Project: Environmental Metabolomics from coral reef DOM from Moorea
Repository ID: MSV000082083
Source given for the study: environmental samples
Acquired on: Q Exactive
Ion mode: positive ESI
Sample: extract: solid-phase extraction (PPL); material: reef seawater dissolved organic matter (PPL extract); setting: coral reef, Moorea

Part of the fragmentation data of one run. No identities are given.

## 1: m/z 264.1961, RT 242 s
93.0701:1 98.0966:9 107.0857:8 121.1014:26 123.0809:1 123.1170:5 124.1123:14 149.0963:8 167.1069:7 220.2063:3 232.0610:2 246.0750:1 246.1866:1 264.1961:100

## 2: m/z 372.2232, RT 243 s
87.0443:3 89.0599:30 103.0391:2 117.0548:100 131.0704:1 133.0861:22 161.0812:10 177.1125:6 249.1337:2 291.1233:1 319.1183:1 337.1288:2 355.1970:12 372.2198:4

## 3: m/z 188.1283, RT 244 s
79.0546:7 83.0859:9 97.1014:25 107.0857:30 114.0916:36 124.1124:12 125.0963:37 128.0708:14 135.0807:25 142.1231:18 146.0816:7 152.1076:7 153.0914:27 170.1178:100

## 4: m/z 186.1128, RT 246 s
79.0545:2 81.0702:13 109.0650:100 111.0442:8 123.0806:20 141.0913:2 151.0756:1 169.0862:21

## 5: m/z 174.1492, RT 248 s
79.0546:10 81.0702:35 83.0494:13 86.0603:10 93.0701:32 95.0857:21 97.0650:23 97.1014:47 100.0759:14 111.1170:17 114.1279:6 121.1014:62 139.1120:100 156.1387:21

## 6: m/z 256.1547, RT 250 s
96.0809:69 114.0916:100 129.0915:34 182.0811:25 196.0963:49 206.1178:50 210.1131:34 221.1176:24 224.0937:32 224.1286:60 228.1603:40 238.1075:37 238.1429:22 256.1563:25

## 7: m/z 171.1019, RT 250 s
79.0546:2 83.0858:24 89.0711:6 91.0544:2 93.0700:28 97.0649:2 107.0857:28 109.1014:2 111.0442:3 111.0806:100 125.0963:71 129.0912:2 153.0912:20 171.1012:2

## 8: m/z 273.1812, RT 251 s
96.0809:48 100.0758:10 111.0443:10 114.0915:95 128.0708:18 129.0912:40 146.1177:15 178.1229:12 180.1383:7 206.1179:48 224.1285:83 228.1597:34 256.1546:100 273.1795:10

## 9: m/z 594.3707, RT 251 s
87.0444:12 89.0599:100 99.0442:4 101.0600:13 131.0707:4 133.0862:74 145.0860:8 177.1124:21 221.1394:3 239.1497:4 283.1748:5 327.2011:4 447.3470:4 577.3439:11

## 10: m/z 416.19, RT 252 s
289.1072:45 303.1227:37 317.1021:51 317.1390:47 321.0972:39 335.1127:76 335.1497:53 345.1338:44 353.1237:57 363.1073:58 363.1447:72 381.1179:100 381.1564:65 399.1215:46

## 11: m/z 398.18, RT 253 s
137.0596:27 271.1325:28 299.1279:37 317.1387:63 327.1234:33 335.1146:34 335.1467:33 345.1337:77 363.1068:48 363.1453:100 380.1307:33 381.1112:44 381.1593:72 398.1835:42

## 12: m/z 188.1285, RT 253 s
83.0858:36 84.0447:3 93.0700:15 107.0856:11 111.0806:100 114.0915:7 125.0963:81 128.0709:5 129.0914:2 146.0813:4 153.0912:58 156.0653:2 170.1180:4 171.1020:20

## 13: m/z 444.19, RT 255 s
285.1115:33 303.1217:45 317.1375:47 331.1165:39 345.1328:80 349.1275:40 363.1031:36 363.1472:64 373.1293:43 381.1118:38 391.1393:100 409.1079:45 409.1545:98 427.1657:40

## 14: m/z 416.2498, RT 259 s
87.0442:3 89.0599:34 103.0391:1 117.0548:100 131.0705:1 133.0861:22 161.0811:10 177.1124:6 249.1333:1 363.1438:1 381.1168:1 381.1547:1 399.2227:7 416.2525:2

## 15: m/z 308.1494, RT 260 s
188.1064:2 202.1223:4 216.1018:2 230.1179:27 234.1136:2 244.0968:3 248.1290:2 258.1126:8 262.1095:2 262.1442:10 276.1228:16 277.1544:2 290.1389:100 308.1493:83

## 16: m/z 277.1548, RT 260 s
119.0856:3 120.0809:13 130.0865:34 147.1170:7 161.0961:4 161.1327:6 162.1277:3 176.1436:6 189.1274:6 190.1229:20 204.1386:20 232.1335:85 259.1432:3 277.1548:100

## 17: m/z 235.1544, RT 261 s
79.0545:36 81.0701:15 85.0650:22 93.0700:23 97.0285:35 105.0700:13 107.0857:100 121.1013:97 125.0963:22 127.0755:27 129.0548:12 131.0857:12 149.0963:61 167.1069:15

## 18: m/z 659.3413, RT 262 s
120.0811:4 143.1176:3 148.0602:2 169.0969:2 171.1129:5 217.1340:27 245.1126:100 245.1660:2 268.1665:7 273.1591:2 316.1649:2 387.2391:4 415.2325:2 489.2352:16

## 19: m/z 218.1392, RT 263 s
95.0857:8 97.0650:25 105.0701:1 113.0963:12 115.0755:8 123.0804:1 133.0650:2 137.0964:2 143.0705:6 151.0755:4 155.1069:100 169.0862:4 183.1018:4 201.1125:18

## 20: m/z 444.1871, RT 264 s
285.1125:31 299.1274:28 313.1068:26 317.1386:32 327.1233:27 331.1181:37 345.1338:56 349.1295:33 363.1444:62 373.1274:44 381.1592:30 391.1389:72 409.1515:100 427.1667:28

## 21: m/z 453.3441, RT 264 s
96.0809:10 113.1074:5 114.0916:28 208.1812:2 209.1653:30 226.1919:9 227.1758:5 228.1597:8 321.2661:2 322.2493:31 339.2755:4 340.2605:5 435.3338:65 453.3444:100

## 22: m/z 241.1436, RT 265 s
85.0286:16 101.0235:72 107.0856:15 109.0650:11 121.0650:14 121.1014:13 123.0806:10 123.1170:32 135.0805:9 165.0914:21 167.0705:10 181.0865:11 223.1333:100 241.1439:44

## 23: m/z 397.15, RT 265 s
173.0962:37 227.1073:33 273.1124:52 287.1281:45 297.1123:32 301.1080:34 315.1233:48 319.1193:36 333.1356:51 351.1455:33 361.1273:45 379.1386:63 380.1323:32 397.1472:100

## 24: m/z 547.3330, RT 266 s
87.0443:13 89.0599:100 107.0706:2 117.0910:1 131.0703:3 133.0861:62 175.0965:1 177.1124:14 221.1386:1 283.1753:1 447.3511:2

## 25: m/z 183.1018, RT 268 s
95.0493:7 95.0857:18 109.0649:10 111.0442:100 113.0962:5 113.9638:5 119.0858:6 123.0443:7 123.0806:77 125.0599:52 137.0963:30 141.0912:20 165.0913:30 183.1019:89

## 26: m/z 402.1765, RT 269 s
215.1072:27 261.1125:32 275.1280:32 289.1072:36 303.1227:50 307.1180:35 321.0973:25 321.1337:74 331.1180:37 339.1443:42 349.1285:85 349.1654:29 367.1390:100 385.1515:43

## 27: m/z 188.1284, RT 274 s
83.0858:59 86.0966:5 93.0700:5 95.0856:5 110.0966:6 111.0806:62 121.0650:5 128.1072:31 138.0916:17 139.0756:96 143.1069:6 156.1022:100 157.0862:21 174.1128:43

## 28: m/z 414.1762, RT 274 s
89.0599:34 99.0443:27 115.0756:96 133.0863:30 287.1284:29 301.1075:28 315.1230:47 319.1188:29 333.1339:64 351.1450:47 361.1288:73 361.1664:31 379.1395:100 397.1505:58

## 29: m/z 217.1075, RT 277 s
83.0494:15 83.0859:2 85.0650:3 89.0236:2 89.0599:10 101.0599:13 111.0443:64 127.0755:4 129.0548:17 155.0706:100 173.0813:96 175.0756:3 199.0968:11 217.1075:79

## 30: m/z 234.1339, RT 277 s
83.0493:3 85.0648:1 89.0600:3 101.0599:3 111.0443:20 129.0548:5 139.0756:1 155.0706:29 157.0864:1 173.0813:44 199.0967:8 202.1232:1 216.1032:1 217.1076:100

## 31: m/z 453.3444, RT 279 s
83.0858:2 100.1122:25 111.0441:2 128.0707:2 139.0868:3 182.1542:8 209.1653:27 210.1492:23 226.1918:10 228.1599:2 326.2806:5 336.2285:10 435.3338:34 453.3445:100

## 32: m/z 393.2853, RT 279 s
81.0701:88 93.0701:68 95.0857:96 107.0858:64 109.1015:57 119.0859:63 121.1015:73 133.1017:71 173.1330:100 243.2112:82 303.2322:65 321.2431:82 329.1394:60 375.1456:78

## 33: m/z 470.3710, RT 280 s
100.1122:13 128.0708:1 139.0867:2 182.1543:4 209.1653:18 210.1493:15 226.1919:6 227.1760:1 228.1597:1 326.2806:3 336.2287:7 417.3230:1 435.3339:26 453.3445:100

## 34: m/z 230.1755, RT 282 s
84.0810:2 95.0857:1 112.1122:28 130.1228:32 174.1128:100 230.1755:38

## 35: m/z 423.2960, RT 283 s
81.0702:93 85.0652:78 93.0700:82 95.0857:83 105.0702:78 107.0857:77 119.0858:75 121.1014:84 131.0857:79 133.1015:100 135.1171:74 145.1014:76 173.1326:73 405.1584:88

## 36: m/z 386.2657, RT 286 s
89.0587:21 100.1110:16 111.0443:9 128.0709:13 133.0862:13 182.1544:24 210.1494:100 228.1601:12 242.1757:19 259.2020:13 337.2127:25 351.1482:12 369.2397:29 386.2710:19

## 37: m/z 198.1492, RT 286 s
85.0651:4 88.1123:11 110.0605:2 111.0444:2 120.0889:2 124.0761:4 135.1174:2 138.0916:7 152.1067:3 152.1435:5 166.0865:5 170.1543:100 180.1386:6 198.1489:31

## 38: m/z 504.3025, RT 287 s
87.0444:12 89.0600:85 109.0652:3 117.0549:100 131.0707:4 133.0863:60 147.1018:4 161.0814:11 177.1127:17 221.1385:3 447.3468:5 451.1624:4 469.1714:3 487.2768:3

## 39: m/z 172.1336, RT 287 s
79.0545:5 81.0702:24 93.0701:2 95.0857:100 97.1013:4 98.0966:11 105.0701:3 112.1122:2 120.0810:4 122.0966:3 123.0806:42 140.1072:14 155.1069:2 172.1335:22

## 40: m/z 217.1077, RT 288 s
83.0495:17 89.0600:8 95.0856:6 101.0600:13 111.0443:67 127.0754:6 129.0548:16 155.0706:100 157.1017:7 171.1170:8 173.0813:90 185.1653:7 199.0965:10 217.1073:82

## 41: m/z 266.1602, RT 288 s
83.0494:8 111.0443:77 115.0756:45 129.0549:21 143.0706:67 155.0706:31 161.0813:54 173.0814:32 187.0970:60 188.1071:12 202.1226:10 217.1077:100 248.1286:20 249.1349:18

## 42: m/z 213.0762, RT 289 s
79.0546:10 93.0337:36 93.0700:8 97.0651:30 107.0858:20 109.0651:8 125.0600:72 135.0807:19 153.0550:100 153.0910:11 167.1074:10 171.0659:14 177.0917:8 195.1020:17

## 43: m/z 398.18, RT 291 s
257.1176:19 271.1332:24 275.1283:18 285.1130:19 289.1436:20 299.1281:38 303.1230:24 317.1389:50 327.1230:19 335.1495:37 345.1339:46 363.1067:19 363.1447:100 381.1567:67

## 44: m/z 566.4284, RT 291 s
96.0810:9 113.1076:3 114.0916:31 209.1654:29 226.1921:10 227.1762:3 228.1602:10 322.2497:20 339.2759:3 341.2444:4 435.3333:16 453.3441:4 548.4182:40 566.4291:100

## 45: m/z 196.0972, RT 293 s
91.0545:3 93.0576:1 93.0701:3 94.0653:5 108.0810:34 110.0606:1 122.0603:48 136.0760:100 154.0865:4 164.0710:12 168.1023:69 178.0502:8 178.1229:2 196.0972:45

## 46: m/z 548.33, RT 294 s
81.0704:2 87.0444:16 89.0600:85 99.0806:8 117.0549:100 131.0710:2 133.0862:46 161.0816:10 175.0974:2 177.1128:14 221.1396:2 447.3507:4 530.2125:2 531.3358:4

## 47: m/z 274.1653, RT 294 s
96.0810:33 111.0444:4 114.0917:100 129.0913:22 146.1180:6 178.1232:8 180.1388:5 197.1168:4 206.1181:30 224.1287:50 228.1600:24 239.0930:5 239.1281:7 256.1547:49

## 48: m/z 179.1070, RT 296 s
91.0544:9 93.0701:10 105.0702:15 107.0857:20 119.0859:13 121.0652:8 133.0648:7 133.1015:43 137.0967:8 137.1158:5 151.0755:6 151.1122:6 161.0965:26 179.1067:100

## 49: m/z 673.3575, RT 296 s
120.0811:3 141.1028:2 143.1181:2 162.0764:10 169.0978:2 171.1131:3 217.1342:22 245.1292:10 259.1294:100 268.1662:7 387.2403:3 406.1977:2 415.2335:2 503.2521:11

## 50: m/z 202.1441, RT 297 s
81.0702:8 93.0701:8 97.0650:4 97.1015:7 107.0858:5 121.1015:34 138.1281:16 139.1121:23 149.0965:10 156.1388:14 166.1230:7 167.1072:7 184.1337:100 185.1178:4

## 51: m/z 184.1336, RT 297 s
79.0546:15 81.0702:28 93.0701:36 95.0857:15 97.0650:17 97.1014:31 100.0759:12 107.0858:16 121.1014:100 138.1280:57 139.1120:51 149.0964:17 156.1386:21 184.1336:100

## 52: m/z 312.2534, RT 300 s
117.0549:6 138.1282:4 168.1387:17 186.1494:100 249.1122:5 276.2327:54 277.1067:8 277.1428:7 280.1175:5 294.1338:9 294.2430:49 295.1169:10 295.1535:6 312.2526:25

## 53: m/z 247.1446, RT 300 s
146.0604:4 159.1168:4 174.0919:13 174.1281:9 176.1077:4 187.1123:4 188.1071:3 200.0948:3 202.1231:100 212.1076:8 218.1055:3 229.1377:3 230.1181:30 247.1452:66

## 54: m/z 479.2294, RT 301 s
243.1360:12 295.2036:22 311.1976:9 313.2141:58 331.2250:100 349.2357:31 363.2516:24 375.1613:10 381.2627:14 393.1714:26 411.1825:41 429.1932:41 447.2050:20 479.2340:11

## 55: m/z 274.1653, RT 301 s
101.0599:37 109.0651:15 111.0443:35 111.0807:49 113.0599:54 147.1171:14 151.1121:17 175.1121:22 193.1228:85 203.1071:14 211.1334:47 221.1179:57 239.1283:100 257.1388:40

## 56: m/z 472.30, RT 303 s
85.0835:45 86.0870:48 100.1025:50 101.1059:41 115.1213:36 128.1250:40 142.1407:34 184.1789:42 185.1820:46 287.2684:100 305.2790:66 385.2365:78 403.2469:65 447.3471:44

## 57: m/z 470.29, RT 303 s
85.0835:63 99.0991:42 100.1025:52 183.1754:45 285.2617:100 286.2647:42 303.2722:58 383.2306:89 389.1634:54 401.2403:79 402.2447:46 417.1517:71 435.1657:93 447.3471:46

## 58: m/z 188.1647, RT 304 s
81.0701:12 83.0858:18 86.0966:100 93.0699:11 97.0650:13 107.0855:15 111.0807:12 128.0705:13 128.1072:80 135.1170:42 146.0812:9 146.1179:17 153.1279:29 170.1545:10

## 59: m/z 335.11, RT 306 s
122.0600:5 136.0761:11 150.0554:5 159.1174:5 173.0962:5 229.1223:5 243.1357:5 271.1335:5 289.1450:7 299.1281:5 303.1326:7 317.1411:9 317.1764:5 335.1105:100

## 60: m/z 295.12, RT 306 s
119.0856:36 145.1013:33 149.0237:55 161.0964:30 175.1120:31 189.0913:37 203.1067:41 217.0860:30 231.1020:33 249.1117:38 259.1335:28 277.1081:32 277.1451:48 295.1168:100

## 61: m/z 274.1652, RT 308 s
101.0599:24 109.0649:12 111.0443:24 111.0806:36 113.0599:75 151.1121:17 169.1227:30 175.1120:20 193.1226:64 203.1066:13 211.1331:33 221.1178:49 239.1282:88 257.1387:100

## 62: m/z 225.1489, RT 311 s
85.0286:100 99.0442:44 107.0856:22 109.0649:14 121.1013:13 123.0806:16 123.1169:66 125.0962:10 149.0963:11 151.0756:12 167.1069:23 183.1382:18 207.1382:90 225.1486:35

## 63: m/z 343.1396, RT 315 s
109.0648:3 119.0859:3 133.0288:5 149.0237:42 177.0912:3 193.0499:53 205.1227:3 219.1027:3 233.1181:3 247.0966:3 255.0865:20 265.1047:3 279.1219:3 281.1022:100

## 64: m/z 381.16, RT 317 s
173.0967:29 229.1227:35 257.0918:29 257.1181:31 299.1646:29 303.1233:38 317.1387:36 335.1497:34 345.1342:36 345.1721:35 349.1393:32 363.1423:64 363.1872:31 381.1544:100

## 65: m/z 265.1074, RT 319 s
143.0492:2 145.1015:2 149.0237:100 159.1171:2 161.0601:5 189.0549:4 193.1199:2 205.1218:2 207.0656:29 219.1372:2 233.0939:5 247.0960:2 247.1328:3 265.1072:30

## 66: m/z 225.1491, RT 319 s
85.0650:22 107.0857:25 109.1014:100 119.0857:16 121.1013:21 123.0806:21 147.1171:23 149.0964:34 161.1327:17 165.1277:25 179.1069:15 189.1277:27 207.1383:45 225.1483:35

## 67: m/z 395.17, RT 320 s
211.1130:30 243.1028:31 257.1182:42 271.1335:37 299.1284:35 313.1446:48 317.1393:38 331.1553:54 349.1657:29 359.1501:57 363.1541:40 377.1617:59 378.1576:30 395.1704:100

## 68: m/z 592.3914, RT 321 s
81.0702:6 87.0443:14 89.0599:100 99.0806:25 113.0963:3 131.0704:5 133.0861:81 143.1068:6 177.1125:21 195.1231:4 231.1597:4 239.1493:7 283.1755:5 575.3645:23

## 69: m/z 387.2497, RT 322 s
100.1122:16 107.0854:12 111.0442:11 114.0914:12 121.1014:14 128.0710:12 149.0968:11 182.1538:22 210.1492:100 228.1597:18 242.1758:34 337.2122:30 352.1477:18 369.2389:30

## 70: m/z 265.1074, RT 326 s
145.1013:2 149.0237:100 159.0809:2 159.1173:2 161.0601:4 189.0547:4 191.0274:2 205.1225:2 207.0656:44 219.1023:2 219.1375:2 247.0958:2 247.1325:3 265.1071:19

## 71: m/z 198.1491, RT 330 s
83.0860:1 93.0701:1 107.0859:1 109.1013:3 110.0967:5 135.1171:1 136.0219:2 137.0964:2 138.0913:4 152.1436:17 170.1544:2 179.9937:2 180.1386:59 198.1491:100

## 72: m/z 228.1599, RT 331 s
81.0702:19 91.0544:10 105.0701:14 119.0858:15 121.1014:11 123.1170:17 147.1171:100 157.1015:19 165.1277:46 175.1121:31 193.1226:23 210.1494:14 211.1332:21 228.1596:20

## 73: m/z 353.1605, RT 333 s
119.0854:38 145.1015:38 173.0966:43 201.1277:37 203.1068:36 215.1071:52 229.1230:56 243.1384:47 257.1182:45 275.1283:43 289.1437:71 317.1393:61 335.1506:75 353.1607:100

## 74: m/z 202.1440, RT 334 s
79.0545:6 81.0701:2 83.0857:10 93.0700:4 97.1013:33 107.0857:29 124.1123:10 125.0962:50 135.0806:25 142.1229:14 152.1072:14 153.0912:22 157.1226:3 170.1178:100

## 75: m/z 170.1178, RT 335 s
79.0545:39 81.0702:13 83.0858:57 86.0602:12 93.0700:19 97.1013:100 107.0857:96 124.1123:50 125.0963:95 135.0806:45 142.1229:33 152.1072:13 153.0913:21 170.1178:74

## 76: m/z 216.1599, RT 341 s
85.0650:5 88.1123:11 121.1014:11 123.0806:6 124.0840:6 135.1170:11 152.0792:8 153.1277:28 163.1120:17 170.1542:100 181.1226:57 198.1492:97 198.1860:9 199.1331:22

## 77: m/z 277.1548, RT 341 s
104.0707:100 124.0759:41 130.1594:7 136.0758:10 161.0966:9 214.1230:88 217.1215:7 231.1019:7 231.1358:8 232.1333:22 245.1306:7 259.1432:25 260.1283:14 277.1541:71

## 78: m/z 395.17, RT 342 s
225.1284:26 229.1219:23 243.1379:24 257.1179:24 271.1334:31 285.1488:32 299.1279:26 313.1435:31 317.1388:29 331.1545:43 359.1484:36 363.1490:23 377.1611:53 395.1691:100

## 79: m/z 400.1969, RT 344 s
87.0442:34 259.1329:26 273.1491:28 287.1279:25 301.1436:35 305.1384:29 319.1543:57 333.1336:32 337.1649:30 347.1492:62 347.1867:46 351.1448:27 365.1602:100 383.1729:51

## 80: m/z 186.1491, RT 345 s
79.0544:4 81.0700:6 91.0542:26 93.0699:23 95.0855:79 100.0756:5 109.1012:86 112.1120:7 119.0855:56 134.0964:16 136.1121:9 137.0960:100 154.1226:36 186.1488:96

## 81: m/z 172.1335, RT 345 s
81.0699:5 83.0855:4 85.0647:2 91.0541:3 93.0697:3 95.0854:7 109.1010:100 111.0800:4 119.0853:9 137.0958:7 155.1064:23 172.1329:2

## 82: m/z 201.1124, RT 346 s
79.0545:6 81.0701:9 95.0857:20 105.0700:18 107.0858:2 109.0648:4 123.0806:88 133.0649:6 141.0911:7 145.1013:2 151.0756:100 169.0863:6 173.0964:3 183.1023:8

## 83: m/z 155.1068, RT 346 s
79.0545:5 81.0701:42 83.0857:18 85.0649:7 91.0543:14 93.0700:6 95.0856:10 96.0889:3 107.0856:7 109.1013:100 111.0805:10 119.0856:5 137.0962:4 155.1069:2

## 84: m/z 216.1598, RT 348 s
81.0701:4 93.0700:5 95.0856:4 97.0649:5 107.0856:6 135.1169:26 152.1436:23 153.1276:16 163.1120:5 170.1541:9 180.1384:9 181.1225:5 198.1491:100 199.1331:3

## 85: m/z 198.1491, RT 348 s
79.0545:13 81.0702:16 93.0700:24 95.0856:15 97.0650:20 107.0857:29 111.1170:12 135.1170:80 152.1436:68 153.1276:33 163.1120:11 170.1541:16 180.1385:15 198.1491:100

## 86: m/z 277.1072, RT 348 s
121.0286:100 121.0646:8 123.0443:17 135.0803:13 171.0808:9 183.0658:10 189.0915:19 213.0919:9 215.1284:12 217.0862:39 217.1195:9 231.1018:26 259.0968:28 277.1080:11

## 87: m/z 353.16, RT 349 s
173.0962:40 187.1123:47 201.1279:37 215.1073:53 229.1230:59 243.1388:42 247.1329:38 257.1171:46 271.1342:46 275.1294:39 289.1452:70 317.1393:59 335.1508:69 353.1607:100

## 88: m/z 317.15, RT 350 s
106.0652:3 132.0809:4 134.0602:5 136.0759:23 148.0759:81 166.0866:83 174.0917:13 176.0709:8 194.0815:100 229.1343:10 257.1292:5 271.1443:22 289.1548:3 299.1388:15

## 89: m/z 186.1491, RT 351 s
79.0545:3 81.0701:10 91.0544:20 93.0701:21 95.0857:66 100.0758:5 109.1014:74 112.1124:6 119.0857:46 134.0965:13 136.1123:6 137.0963:87 154.1229:31 186.1491:100

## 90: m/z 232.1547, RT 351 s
95.0856:6 97.0649:18 101.0963:16 109.1015:1 113.0963:7 123.0807:1 129.0912:100 137.0965:2 155.1069:49 157.0862:24 165.0913:2 197.1175:6 215.1282:27 232.1547:1

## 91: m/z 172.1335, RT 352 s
81.0702:6 83.0858:5 85.0650:2 91.0544:3 93.0700:3 95.0857:8 107.0857:1 109.1014:100 111.0807:4 119.0858:8 137.0963:7 155.1069:14 172.1338:3
